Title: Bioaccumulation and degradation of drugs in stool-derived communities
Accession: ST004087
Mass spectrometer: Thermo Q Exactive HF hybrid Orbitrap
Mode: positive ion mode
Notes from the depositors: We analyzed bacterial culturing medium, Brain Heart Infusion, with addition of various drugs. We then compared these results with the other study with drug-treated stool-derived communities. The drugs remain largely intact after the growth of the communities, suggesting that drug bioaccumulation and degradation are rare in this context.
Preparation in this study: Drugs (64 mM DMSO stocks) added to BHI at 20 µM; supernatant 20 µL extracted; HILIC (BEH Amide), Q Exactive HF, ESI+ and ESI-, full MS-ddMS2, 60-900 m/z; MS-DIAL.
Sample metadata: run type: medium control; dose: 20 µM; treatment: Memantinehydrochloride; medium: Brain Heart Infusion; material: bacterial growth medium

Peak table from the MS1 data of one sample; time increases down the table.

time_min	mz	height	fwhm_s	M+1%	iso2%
2.21	279.1588	3.7e5	5	-	-
2.21	132.5753	3.6e5	2	-	-
2.21	318.1660	3.6e5	3	-	-
2.21	171.0765	3.5e5	2	-	-
2.21	516.2852	3.4e5	2	-	-
2.21	374.1711	3.3e5	2	-	-
2.22	344.1817	2.5e6	2	16	-
2.22	235.0747	1.9e6	3	-	-
2.22	225.1234	1.3e6	5	18	-
2.22	317.1818	1.0e6	3	-	-
2.22	193.0972	6.9e5	2	-	-
2.22	199.1077	5.4e5	4	-	-
2.22	291.1340	3.3e5	2	-	-
2.23	338.1821	2.2e6	3	18	-
2.23	233.1033	2.0e6	2	-	-
2.23	419.2320	1.9e6	3	18	-
2.23	345.2209	1.6e6	3	40	-
2.23	203.1292	1.1e6	2	-	-
2.23	162.0761	7.3e5	3	-	-
2.23	228.1231	6.3e5	2	-	-
2.23	368.2179	3.5e5	3	-	-
2.23	272.1604	3.4e5	2	-	-
2.23	329.1498	1.0e6	3	-	-
2.23	474.2350	9.3e5	3	-	-
2.23	219.0975	5.6e5	3	-	-
2.23	334.1396	5.4e5	2	-	-
2.23	499.0571	4.0e5	2	-	-
2.23	272.1241	3.6e5	2	-	-
2.24	343.1877	3.1e6	2	12	-
2.24	713.0669	3.0e6	3	9	74
2.24	711.0699	2.5e6	3	-	-
2.24	63.5394	2.0e6	2	-	-
2.24	709.0727	1.4e6	3	-	-
2.24	717.0613	1.3e6	3	-	-
2.24	279.0977	1.1e6	3	-	-
2.24	719.0578	6.8e5	2	-	-
2.24	226.1184	5.1e5	3	-	-
2.24	446.0537	4.7e5	2	-	-
2.24	444.0569	4.6e5	3	-	-
2.25	132.0656	3.0e6	3	-	-
2.25	160.1080	2.7e6	3	-	-
2.25	202.0822	2.6e6	3	-	-
2.25	146.0812	1.6e6	3	-	-
2.25	185.0557	1.1e6	2	-	-
2.25	213.0868	7.3e5	2	-	-
2.25	338.0501	5.9e5	3	-	-
2.25	63.7898	5.6e5	2	-	-
2.25	253.0297	5.2e5	2	-	-
2.25	288.1345	3.6e5	4	-	-
2.25	247.1079	1.9e6	2	16	-
2.25	336.1918	1.1e6	6	-	-
2.25	375.1911	9.9e5	2	-	-
2.25	332.1273	6.4e5	2	-	-
2.25	130.0500	5.0e5	5	-	-
2.25	496.2762	4.8e5	3	-	-
2.25	380.2178	3.9e5	2	-	-
2.26	273.1916	2.2e6	2	-	-
2.26	159.1240	1.6e6	1	-	-
2.26	63.7905	1.6e6	2	-	-
2.26	199.0714	1.3e6	4	-	-
2.26	84.9116	1.2e6	3	-	-
2.26	157.1084	1.2e6	3	-	-
2.26	490.2760	1.2e6	4	-	-
2.26	235.1438	9.8e5	2	-	-
2.26	371.1927	8.3e5	2	-	-
2.26	223.1071	7.5e5	2	-	-
2.26	194.1289	7.4e5	2	-	-
2.26	237.1346	6.5e5	1	-	-
2.26	70.0663	5.9e5	2	-	-
2.26	257.1498	5.7e5	5	-	-
2.26	186.1237	5.5e5	2	-	-
2.26	427.2075	5.3e5	4	-	-
2.26	256.1295	4.1e5	2	-	-
2.26	463.2545	3.3e5	2	-	-
2.27	141.1022	4.2e6	2	-	-
2.27	227.1391	3.5e6	2	-	-
2.27	242.1863	3.4e6	2	-	-
2.27	216.0978	3.3e6	4	-	-
2.27	196.0967	2.1e6	2	-	-
2.27	210.1005	1.7e6	2	-	-
2.27	287.1714	1.4e6	2	-	-
2.27	417.2162	8.0e5	5	-	-
2.27	189.1134	7.6e5	2	-	-
2.27	110.0716	7.5e5	1	-	-
2.27	86.9090	5.7e5	3	-	-
2.27	321.1554	4.4e5	2	-	-
2.27	119.0897	3.7e5	6	-	-
2.27	375.2031	3.6e5	3	-	-
2.27	260.1429	3.4e6	2	13	-
2.27	84.0812	2.6e6	2	-	-
2.27	213.1597	6.3e5	2	-	-
2.28	461.2428	4.8e6	3	28	-
2.28	206.0946	1.6e6	2	-	-
2.28	215.1390	1.1e6	2	-	-
2.28	96.3098	1.0e6	2	-	-
2.28	269.1260	9.9e5	2	-	-
2.28	535.0885	9.4e5	2	-	-
2.28	515.1935	8.8e5	2	-	-
2.29	146.0601	4.3e6	2	-	-
2.29	112.8959	4.0e6	3	-	-
2.29	210.1284	3.9e6	2	-	-
2.29	144.0808	3.3e6	2	-	-
2.29	159.0918	3.2e6	2	-	-
2.29	664.1912	2.7e6	2	-	-
2.29	499.1989	2.6e6	3	-	-
2.29	132.0808	1.9e6	2	-	-
2.29	477.2376	1.8e6	3	-	-
2.29	145.1083	1.6e6	2	-	-
2.29	301.0951	1.3e6	5	-	-
2.29	93.0702	1.2e6	2	-	-
2.29	170.0599	1.1e6	2	-	-
2.29	192.0958	8.8e5	2	-	-
2.29	105.7986	5.3e5	2	-	-
2.29	91.0546	3.1e6	2	-	-
2.29	484.0441	2.6e6	2	-	-
2.29	130.0652	2.3e6	3	-	-
2.29	166.6876	2.3e6	1	-	-
2.29	165.4880	2.3e6	1	-	-
2.29	353.1374	2.0e6	2	-	-
2.29	553.3340	1.9e6	5	56	-
2.29	190.0862	1.8e6	2	-	-
2.29	315.1815	1.5e6	2	-	-
2.29	315.9306	1.3e6	2	-	-
2.29	207.1128	1.3e6	2	-	-
2.29	77.0394	1.2e6	2	-	-
2.29	537.1543	8.8e5	2	-	-
2.29	102.0467	6.8e5	2	-	-
2.29	288.1556	6.0e5	3	-	-
2.30	282.0486	3.3e6	3	-	-
2.30	457.1960	3.0e6	2	-	-
2.30	528.9944	2.1e6	2	-	-
2.30	437.2159	1.6e6	4	-	-
2.30	244.0929	1.6e6	2	-	-
2.30	114.8929	1.4e6	2	-	-
2.30	327.9574	1.2e6	2	-	-
2.30	545.1173	1.2e6	3	-	-
2.30	602.3654	1.1e6	3	-	-
2.30	112.0507	1.1e6	3	-	-
2.30	317.9280	9.4e5	2	-	-
2.30	60.4989	8.4e5	2	-	-
2.30	60.4998	5.4e5	2	-	-
2.30	131.1179	4.5e6	2	-	-
2.30	409.9207	4.0e6	2	-	-
2.30	206.8859	3.0e6	2	-	-
2.30	252.0455	2.3e6	4	-	-
2.30	256.1671	1.9e6	2	-	-
2.30	404.1345	1.8e6	3	-	-
2.30	591.2900	1.6e6	5	34	-
2.30	114.0915	1.4e6	6	-	-
2.30	331.1166	1.3e6	3	-	-
2.30	411.9190	1.2e6	2	-	-
2.30	471.2006	1.2e6	3	-	-
2.30	201.0887	1.0e6	4	-	-
2.30	117.1023	1.0e6	2	-	-
2.30	208.8838	8.2e5	2	-	-
2.30	400.2633	6.5e5	3	-	-
2.31	290.8472	4.3e6	3	-	-
2.31	411.0485	2.4e6	2	-	-
2.31	124.9227	2.0e6	2	-	-
2.31	292.8453	1.4e6	2	-	-
2.31	293.9731	1.4e6	2	-	-
2.31	377.9344	1.1e6	2	-	-
2.31	629.2458	5.3e5	4	-	-
2.32	375.9364	4.3e6	2	-	-
2.32	377.0641	3.9e6	2	-	-
2.32	433.2447	2.2e6	3	-	-
2.32	465.1748	1.4e6	2	-	-
2.32	403.1487	8.9e5	2	-	-
2.32	294.2274	7.7e5	4	-	-
2.32	488.0965	7.6e5	3	-	-
2.32	302.5225	6.5e5	2	-	-
2.32	213.1599	5.3e5	3	-	-
2.32	173.1285	3.5e6	2	-	-
2.32	131.6775	3.0e6	2	-	-
2.32	132.5282	2.8e6	2	-	-
2.32	427.2184	1.8e6	2	-	-
2.32	345.1843	1.2e6	2	-	-
2.32	302.1499	1.2e6	4	-	-
2.32	293.1128	7.9e5	2	-	-
2.32	365.1931	7.5e5	2	-	-
2.32	75.0322	7.1e5	4	-	-
2.32	132.5310	6.8e5	4	-	-
2.32	120.0655	6.3e5	5	-	-
2.32	441.2347	3.9e5	3	-	-
2.33	265.1117	3.5e6	3	-	-
2.33	399.2602	2.0e6	5	-	-
2.33	195.1604	1.9e6	2	-	-
2.33	558.3128	1.1e6	2	-	-
2.33	469.1879	8.4e5	3	-	-
2.33	389.0279	5.2e5	2	-	-
2.34	242.1611	1.7e6	3	-	-
2.34	524.3076	1.7e6	4	35	-
2.34	305.0663	1.6e6	3	-	-
2.34	264.1108	9.5e5	3	-	-
2.34	728.4089	8.7e5	4	-	-
2.34	146.1651	8.1e5	6	-	-
2.34	442.2657	5.2e5	3	-	-
2.34	431.2319	1.7e6	3	-	-
2.34	300.0414	1.7e6	2	-	-
2.34	669.3941	9.6e5	2	-	-
2.34	548.3073	9.1e5	4	-	-
2.34	391.2076	8.9e5	2	-	-
2.35	295.1652	2.6e6	3	-	-
2.35	196.0967	2.1e6	2	-	-
2.35	618.2592	1.5e6	2	-	-
2.35	359.2288	1.1e6	3	-	-
2.35	292.1654	1.0e6	2	-	-
2.35	171.1129	6.0e5	2	-	-
2.35	182.9853	5.4e5	2	-	-
2.36	330.1660	3.8e6	5	-	-
2.36	69.0703	3.3e6	2	-	-
2.36	550.7925	2.6e6	2	57	-
2.36	368.1219	1.6e6	3	-	-
2.36	360.1917	1.6e6	2	-	-
2.36	332.2178	1.6e6	4	-	-
2.36	230.1519	1.2e6	2	-	-
2.36	370.1739	9.8e5	6	-	-
2.36	562.2897	9.3e5	2	-	-
2.36	569.7703	8.2e5	2	-	-
2.36	286.1398	8.1e5	2	-	-
2.36	333.1213	7.4e5	2	-	-
2.36	169.0971	5.5e5	2	-	-
2.36	463.2549	4.8e5	2	-	-
2.37	203.2230	4.1e6	3	-	-
2.37	144.1018	3.8e6	2	-	-
2.37	116.0707	1.8e6	9	-	-
2.37	233.0435	1.7e6	2	-	-
2.37	588.3500	1.6e6	3	-	-
2.37	631.3449	1.6e6	2	-	-
2.37	160.0969	1.5e6	2	-	-
2.37	239.1138	1.5e6	2	-	-
2.37	711.3608	1.2e6	2	83	-
2.37	379.2072	8.5e5	2	-	-
2.37	765.4857	8.5e5	2	-	-
2.37	616.3394	6.8e5	2	-	-
2.37	803.4418	6.1e5	2	-	-
2.37	182.0812	3.1e6	2	-	-
2.37	360.1319	2.7e6	2	-	-
2.37	461.2607	2.0e6	2	-	-
2.37	212.1393	1.9e6	2	-	-
2.37	356.1581	1.4e6	2	-	-
2.37	358.1198	1.4e6	2	-	-
2.37	131.6776	1.4e6	2	-	-
2.37	270.1561	1.3e6	2	-	-
2.37	479.2976	9.4e5	2	-	-
2.37	102.0916	6.7e5	2	-	-
2.38	313.1275	4.4e6	2	-	-
2.38	838.4452	3.4e6	2	47	-
2.38	209.1285	2.9e6	2	-	-
2.38	318.2023	2.0e6	2	-	-
2.38	617.3285	1.8e6	2	-	-
2.38	539.3193	1.6e6	1	-	-
2.38	329.1818	4.3e6	2	-	-
2.38	320.1636	4.0e6	2	-	-
2.38	117.7262	4.0e6	3	-	-
2.38	326.2073	3.2e6	4	-	-
2.38	275.1713	3.1e6	1	-	-
2.38	346.2338	2.5e6	4	-	-
2.38	104.0708	1.6e6	3	-	-
2.38	821.4392	1.5e6	3	-	-
2.38	859.3942	1.2e6	2	-	-
2.39	249.1268	3.8e6	3	-	-
2.39	553.2984	3.6e6	3	-	-
2.39	257.1476	2.1e6	4	-	-
2.40	198.1237	1.1e6	2	-	-
2.40	117.7278	4.3e6	3	-	-
2.40	462.3031	3.2e6	2	-	-
2.40	236.1624	1.8e6	2	-	-
2.41	443.2864	2.7e6	3	-	-
2.41	140.0681	2.0e6	4	-	-
2.41	417.2704	1.1e6	2	-	-
2.42	70.0656	2.0e6	4	-	-
2.42	97.0764	1.8e6	2	-	-
2.42	371.1926	1.1e6	5	-	-
2.42	326.1476	4.5e6	3	-	-
2.42	62.0605	3.8e6	2	-	-
2.42	600.2462	3.5e6	2	-	-
2.42	300.1917	2.6e6	2	-	-
2.42	673.2951	2.5e6	4	-	-
2.42	181.0971	2.2e6	3	-	-
2.42	614.3063	2.1e6	4	-	-
2.42	243.1089	1.8e6	3	-	-
2.42	88.1124	7.5e5	6	-	-
2.43	208.1808	4.5e6	2	16	-
2.43	805.3913	2.8e6	2	-	-
2.43	510.3290	1.9e6	2	-	-
2.43	224.1394	1.7e6	2	-	-
2.43	371.2287	1.3e6	1	-	-
2.43	145.0973	1.3e6	2	-	-
2.43	814.4551	1.2e6	2	66	-
2.43	64.0381	1.2e6	2	-	-
2.43	383.2286	1.1e6	2	-	-
2.43	389.2396	1.1e6	3	-	-
2.43	429.2707	1.0e6	4	-	-
2.43	212.1394	5.0e5	2	-	-
2.44	102.0552	4.0e6	3	-	-
2.44	747.3377	3.0e6	2	45	-
2.44	276.1343	3.0e6	2	-	-
2.44	518.2646	1.9e6	2	-	-
2.44	553.3347	1.7e6	4	-	-
2.44	87.0266	1.3e6	2	-	-
2.44	61.0113	1.2e6	2	-	-
2.44	151.0553	8.6e5	2	-	-
2.44	148.0428	8.1e5	3	-	-
2.44	736.9304	7.0e5	3	-	-
2.44	172.1081	5.6e5	2	-	-
2.44	380.1929	5.3e5	4	-	-
2.44	134.0312	4.5e5	2	-	-
2.45	151.0579	3.1e6	3	-	-
2.45	242.1134	2.0e6	3	-	-
2.45	146.0811	1.8e6	2	-	-
2.45	796.3641	1.8e6	3	37	20
2.45	141.0819	1.6e6	2	-	-
2.45	254.1612	1.5e6	2	-	-
2.45	320.1617	1.5e6	2	-	-
2.45	554.3335	1.2e6	2	-	-
2.45	401.2872	1.0e6	2	-	-
2.45	314.2077	9.2e5	3	-	-
2.45	241.1547	8.2e5	3	-	-
2.45	370.1741	6.0e5	2	-	-
2.45	112.1032	5.8e5	2	-	-
2.45	418.2172	5.5e5	2	-	-
2.45	364.1887	5.4e5	2	-	-
2.45	403.2551	5.0e5	2	-	-
2.45	657.2468	4.5e5	2	-	-
2.45	407.2280	3.8e5	4	-	-
2.45	195.1606	3.0e6	3	-	-
2.45	221.0921	1.8e6	2	-	-
2.45	306.1470	1.4e6	3	-	-
2.45	126.1027	1.1e6	2	-	-
2.45	357.1767	8.8e5	3	-	-
2.45	444.2817	8.0e5	2	-	-
2.45	217.1183	7.8e5	3	-	-
2.45	382.2450	7.3e5	2	-	-
2.45	300.2028	6.2e5	2	-	-
2.45	391.2078	5.9e5	2	-	-
2.45	330.2134	4.7e5	3	-	-
2.45	368.2291	4.7e5	2	-	-
2.45	123.0554	4.0e5	4	-	-
2.46	157.0972	1.4e6	3	-	-
2.46	185.0921	5.5e5	3	-	-
2.46	84.2664	4.6e5	2	-	-
2.46	440.2503	4.5e5	2	-	-
2.46	289.1175	4.0e5	3	-	-
2.46	244.1293	3.9e5	2	-	-
2.46	272.1968	3.7e5	2	-	-
2.47	72.4882	2.5e6	2	-	-
2.47	330.2024	2.2e6	2	15	-
2.47	116.0708	1.9e6	6	-	-
2.47	652.9045	1.8e6	2	-	-
2.47	274.1760	1.7e6	2	16	-
2.47	72.4895	1.5e6	2	-	-
2.47	357.2132	1.4e6	2	-	-
2.47	155.0815	1.3e6	2	-	-
2.47	470.2974	1.1e6	4	-	-
2.47	163.0979	1.0e6	2	-	-
2.47	103.0869	9.6e5	2	-	-
2.47	359.2289	8.3e5	3	-	-
2.47	201.1233	7.9e5	3	-	-
2.47	263.1713	7.8e5	2	-	-
2.47	231.1703	7.5e5	4	-	-
2.47	163.1022	7.5e5	2	-	-
2.47	72.5996	6.7e5	2	-	-
2.47	350.1731	5.0e5	2	-	-
2.47	130.0500	4.9e5	2	-	-
2.47	723.4391	4.8e5	2	-	-
2.47	295.1765	4.0e5	3	-	-
2.47	189.0871	3.7e5	2	-	-
2.47	377.1914	3.6e5	2	-	-
2.47	163.3487	3.5e5	2	-	-
2.47	235.1189	3.5e5	3	-	-
2.47	103.0545	3.3e5	3	-	-
2.47	411.2602	3.9e6	3	19	-
2.47	286.1761	3.7e6	2	14	-
2.47	378.2023	3.6e6	3	20	-
2.47	86.0604	2.0e6	2	-	-
2.47	270.1560	1.8e6	3	-	-
2.47	472.2764	1.5e6	3	-	-
2.47	449.2396	1.3e6	3	-	-
2.47	698.4082	1.2e6	4	29	-
2.47	84.0812	1.1e6	5	-	-
2.47	289.1393	9.7e5	2	-	-
2.47	365.1918	9.1e5	3	-	-
2.47	218.1024	8.0e5	2	-	-
2.47	158.0812	7.6e5	2	-	-
2.47	302.2075	6.4e5	3	-	-
2.47	254.1136	5.8e5	2	-	-
2.47	447.2270	5.8e5	3	-	-
2.47	226.0823	4.9e5	2	-	-
2.47	525.3036	4.8e5	2	-	-
2.47	176.0917	4.0e5	2	-	-
2.47	385.2083	3.8e5	3	-	-
2.47	229.1184	3.6e5	3	-	-
2.47	488.2517	3.5e5	3	-	-
2.47	397.2447	3.5e5	3	-	-
2.47	706.3223	3.4e5	2	-	-
2.48	780.3900	4.3e6	2	54	-
2.48	659.3401	4.0e6	3	36	9
2.48	686.3985	3.3e6	3	40	-
2.48	181.0971	2.8e6	2	9	-
